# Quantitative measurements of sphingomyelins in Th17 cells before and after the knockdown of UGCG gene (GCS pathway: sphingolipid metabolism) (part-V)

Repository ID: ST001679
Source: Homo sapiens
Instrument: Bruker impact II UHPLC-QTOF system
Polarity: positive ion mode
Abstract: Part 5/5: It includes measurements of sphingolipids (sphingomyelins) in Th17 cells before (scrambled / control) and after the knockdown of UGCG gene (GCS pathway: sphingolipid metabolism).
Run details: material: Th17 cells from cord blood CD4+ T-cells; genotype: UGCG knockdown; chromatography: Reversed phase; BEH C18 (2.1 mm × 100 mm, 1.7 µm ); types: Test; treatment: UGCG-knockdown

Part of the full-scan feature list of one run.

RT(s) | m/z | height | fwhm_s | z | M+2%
49 | 309.126 | 7.7e2 | 6 | - | -
49 | 223.129 | 7.7e2 | 7 | - | -
49 | 279.192 | 7.2e2 | 9 | - | -
49 | 217.103 | 2.0e3 | 6 | - | -
49 | 250.998 | 1.5e3 | 11 | - | -
49 | 365.133 | 1.5e3 | 14 | - | -
49 | 335.102 | 1.2e3 | 6 | - | -
49 | 281.171 | 1.1e3 | 9 | - | -
49 | 283.187 | 1.1e3 | 8 | - | -
49 | 566.304 | 1.1e3 | 5 | 1 | -
49 | 350.251 | 1.1e3 | 4 | - | -
49 | 225.146 | 1.1e3 | 7 | - | -
49 | 516.205 | 1.0e3 | 6 | - | -
49 | 369.259 | 9.9e2 | 3 | - | -
49 | 381.114 | 9.2e2 | 8 | - | -
49 | 295.150 | 8.8e2 | 8 | - | -
49 | 202.213 | 8.0e2 | 8 | - | -
49 | 311.123 | 8.0e2 | 14 | - | -
49 | 323.181 | 7.8e2 | 13 | - | -
49 | 234.183 | 7.6e2 | 8 | - | -
49 | 325.161 | 7.2e2 | 8 | - | -
50 | 328.264 | 4.1e3 | 9 | 1 | 11
50 | 346.274 | 3.9e3 | 7 | 1 | -
50 | 316.185 | 3.5e3 | 14 | 1 | -
50 | 327.005 | 2.7e3 | 13 | 1 | 108
50 | 255.156 | 2.3e3 | 9 | 1 | -
50 | 309.224 | 1.9e3 | 6 | 1 | 23
50 | 273.165 | 1.4e3 | 5 | - | -
50 | 267.155 | 1.2e3 | 9 | - | -
50 | 293.171 | 1.2e3 | 8 | - | -
50 | 495.829 | 1.0e3 | 7 | - | -
50 | 744.448 | 9.4e2 | 7 | 1 | -
50 | 263.080 | 9.1e2 | 16 | - | -
50 | 249.181 | 8.8e2 | 12 | - | -
50 | 265.177 | 8.4e2 | 13 | - | -
50 | 285.164 | 8.4e2 | 7 | - | -
50 | 378.209 | 8.2e2 | 7 | - | -
50 | 325.198 | 8.2e2 | 10 | - | -
50 | 277.139 | 8.0e2 | 10 | - | -
50 | 304.227 | 7.7e2 | 11 | - | -
50 | 308.203 | 7.6e2 | 7 | - | -
50 | 214.250 | 7.3e2 | 8 | - | -
50 | 257.134 | 7.3e2 | 8 | - | -
50 | 481.814 | 7.1e2 | 10 | - | -
50 | 425.266 | 6.8e2 | 6 | - | -
50 | 279.091 | 3.1e3 | 10 | - | -
50 | 311.182 | 1.7e3 | 6 | - | -
50 | 277.177 | 1.4e3 | 7 | - | -
50 | 295.186 | 1.1e3 | 9 | - | -
50 | 491.306 | 1.1e3 | 7 | 2 | -
50 | 331.000 | 1.1e3 | 8 | - | -
50 | 221.114 | 1.1e3 | 9 | - | -
50 | 241.140 | 1.1e3 | 7 | - | -
50 | 237.146 | 1.0e3 | 8 | - | -
50 | 255.119 | 9.4e2 | 8 | - | -
50 | 223.109 | 9.0e2 | 11 | - | -
50 | 255.193 | 8.9e2 | 9 | - | -
50 | 219.044 | 8.5e2 | 7 | - | -
50 | 700.421 | 8.2e2 | 7 | 1 | -
50 | 788.474 | 8.0e2 | 6 | 1 | -
50 | 260.219 | 7.6e2 | 10 | - | -
50 | 251.161 | 7.3e2 | 14 | - | -
50 | 442.334 | 7.1e2 | 13 | - | -
50 | 601.372 | 7.1e2 | 5 | 2 | -
50 | 447.279 | 7.0e2 | 7 | 2 | -
50 | 325.138 | 6.8e2 | 16 | - | -
50 | 309.141 | 6.8e2 | 4 | - | -
51 | 227.198 | 3.2e3 | 8 | - | -
51 | 487.067 | 2.4e3 | 5 | 1 | 22
51 | 333.143 | 1.3e3 | 16 | - | -
51 | 535.331 | 1.2e3 | 7 | 2 | -
51 | 234.204 | 1.2e3 | 4 | - | -
51 | 557.345 | 1.1e3 | 7 | 2 | -
51 | 209.151 | 1.0e3 | 8 | - | -
51 | 469.293 | 1.0e3 | 7 | 2 | -
51 | 388.251 | 9.8e2 | 17 | - | -
51 | 308.183 | 8.5e2 | 9 | - | -
51 | 227.162 | 8.5e2 | 10 | - | -
51 | 213.146 | 8.4e2 | 12 | - | -
51 | 224.125 | 7.7e2 | 14 | - | -
51 | 293.192 | 7.6e2 | 6 | - | -
51 | 832.501 | 7.4e2 | 7 | 1 | -
51 | 391.281 | 7.0e2 | 27 | - | -
51 | 364.126 | 1.7e3 | 6 | - | -
51 | 513.318 | 1.1e3 | 7 | - | -
51 | 347.123 | 9.3e2 | 7 | - | -
51 | 315.175 | 8.9e2 | 3 | - | -
51 | 447.044 | 8.1e2 | 8 | - | -
51 | 223.166 | 6.9e2 | 8 | - | -
52 | 226.178 | 1.2e3 | 6 | - | -
52 | 331.128 | 1.1e3 | 6 | - | -
52 | 594.335 | 1.0e3 | 5 | - | -
52 | 307.245 | 8.9e2 | 9 | - | -
52 | 477.819 | 7.8e2 | 11 | - | -
52 | 343.292 | 7.6e2 | 4 | - | -
52 | 293.111 | 6.8e2 | 15 | - | -
52 | 429.237 | 9.2e2 | 16 | - | -
52 | 237.182 | 7.8e2 | 11 | - | -
53 | 226.178 | 1.2e3 | 6 | - | -
53 | 489.972 | 1.0e3 | 6 | - | -
53 | 568.186 | 7.0e2 | 5 | - | -
53 | 445.045 | 5.1e3 | 6 | 1 | -
53 | 529.006 | 7.5e2 | 6 | - | -
54 | 286.895 | 1.2e3 | 7 | - | -
54 | 270.940 | 9.9e2 | 5 | - | -
54 | 473.998 | 9.2e2 | 8 | 1 | -
54 | 235.116 | 8.0e2 | 28 | - | -
54 | 354.959 | 9.7e2 | 8 | - | -
54 | 313.850 | 8.9e2 | 11 | - | -
55 | 252.948 | 1.3e3 | 8 | - | -
55 | 352.883 | 2.3e3 | 6 | - | -
55 | 429.071 | 8.6e2 | 9 | 1 | -
56 | 268.921 | 1.7e3 | 8 | - | -
56 | 310.932 | 6.8e2 | 7 | - | -
57 | 227.081 | 8.4e2 | 7 | - | -
57 | 215.021 | 9.2e2 | 14 | - | -
57 | 210.076 | 7.8e2 | 19 | - | -
61 | 227.079 | 9.0e2 | 7 | - | -
62 | 242.878 | 8.2e2 | 18 | - | -
62 | 244.876 | 9.3e2 | 26 | - | -
67 | 246.874 | 7.0e2 | 6 | - | -
74 | 332.137 | 7.7e2 | 18 | - | -
80 | 297.038 | 8.1e2 | 69 | - | -
83 | 338.064 | 7.1e2 | 6 | - | -
84 | 228.118 | 1.1e3 | 37 | - | -
94 | 254.158 | 2.1e3 | 82 | - | -
97 | 213.099 | 1.2e3 | 45 | - | -
97 | 226.120 | 9.4e2 | 7 | - | -
100 | 227.198 | 1.0e3 | 5 | - | -
101 | 250.997 | 8.0e2 | 11 | - | -
101 | 348.198 | 7.8e2 | 17 | - | -
102 | 327.005 | 1.4e3 | 11 | - | -
102 | 223.108 | 6.8e2 | 22 | - | -
102 | 329.002 | 1.6e3 | 13 | - | -
105 | 296.158 | 6.9e2 | 9 | - | -
106 | 283.047 | 8.0e2 | 46 | - | -
109 | 249.203 | 8.0e2 | 9 | - | -
112 | 535.331 | 7.5e2 | 7 | 2 | -
114 | 557.344 | 7.3e2 | 8 | 2 | -
115 | 491.304 | 7.4e2 | 10 | - | -
115 | 275.003 | 6.8e2 | 67 | - | -
117 | 211.166 | 1.0e3 | 19 | - | -
117 | 312.190 | 1.1e3 | 6 | - | -
117 | 296.217 | 9.5e2 | 8 | - | -
117 | 469.293 | 7.1e2 | 8 | 1 | -
118 | 242.209 | 9.4e2 | 7 | - | -
122 | 255.157 | 7.5e2 | 15 | - | -
122 | 415.208 | 6.8e2 | 8 | 1 | -
127 | 332.159 | 2.8e3 | 11 | - | -
127 | 316.185 | 1.5e3 | 11 | - | -
127 | 307.244 | 2.4e3 | 9 | - | -
127 | 276.193 | 1.9e3 | 12 | 1 | -
127 | 291.016 | 6.9e2 | 11 | - | -
128 | 400.006 | 2.6e3 | 4 | - | -
128 | 401.018 | 1.3e3 | 5 | - | -
128 | 327.005 | 1.0e3 | 14 | - | -
128 | 427.018 | 8.7e2 | 5 | - | -
128 | 381.995 | 7.3e2 | 5 | - | -
129 | 399.022 | 2.1e3 | 5 | - | -
129 | 402.003 | 1.2e3 | 6 | 1 | -
129 | 329.002 | 1.0e3 | 14 | - | -
130 | 230.245 | 8.9e2 | 16 | - | -
131 | 267.154 | 6.8e2 | 16 | - | -
133 | 310.199 | 7.9e2 | 20 | - | -
133 | 513.318 | 7.0e2 | 10 | - | -
134 | 249.181 | 7.5e2 | 14 | - | -
134 | 308.050 | 1.1e3 | 87 | - | -
135 | 272.255 | 8.0e2 | 15 | - | -
135 | 462.390 | 7.8e2 | 5 | - | -
135 | 314.321 | 2.9e3 | 21 | - | -
135 | 541.280 | 1.5e3 | 5 | 1 | 91
135 | 531.488 | 6.9e2 | 4 | 1 | -
136 | 533.250 | 3.2e3 | 4 | 1 | 35
136 | 531.252 | 2.8e3 | 4 | 1 | -
136 | 306.193 | 2.3e3 | 6 | - | -
136 | 227.198 | 1.3e3 | 21 | - | -
136 | 291.052 | 1.0e3 | 56 | - | -
136 | 348.036 | 7.6e2 | 4 | - | -
137 | 535.385 | 1.8e3 | 6 | 1 | -
137 | 308.191 | 1.3e3 | 6 | - | -
138 | 537.384 | 8.2e2 | 8 | - | -
140 | 298.198 | 1.1e3 | 18 | - | -
140 | 325.140 | 9.0e2 | 4 | - | -
142 | 342.242 | 8.2e2 | 8 | - | -
143 | 381.248 | 3.1e3 | 26 | - | -
143 | 343.292 | 2.1e3 | 13 | 1 | -
143 | 365.274 | 1.8e3 | 7 | - | -
144 | 309.203 | 2.1e3 | 9 | - | -
144 | 309.046 | 2.7e3 | 351 | - | -
144 | 370.213 | 1.5e3 | 18 | - | -
144 | 341.313 | 1.4e3 | 6 | 1 | -
145 | 382.250 | 7.9e2 | 8 | - | -
147 | 277.177 | 4.8e3 | 21 | - | -
147 | 221.114 | 4.3e3 | 12 | 1 | -
147 | 304.296 | 1.4e3 | 14 | - | -
147 | 289.036 | 7.2e2 | 23 | - | -
148 | 294.203 | 4.7e3 | 13 | 1 | -
148 | 315.132 | 1.4e3 | 19 | - | -
148 | 295.187 | 1.1e3 | 22 | - | -
148 | 380.124 | 1.1e3 | 9 | - | -
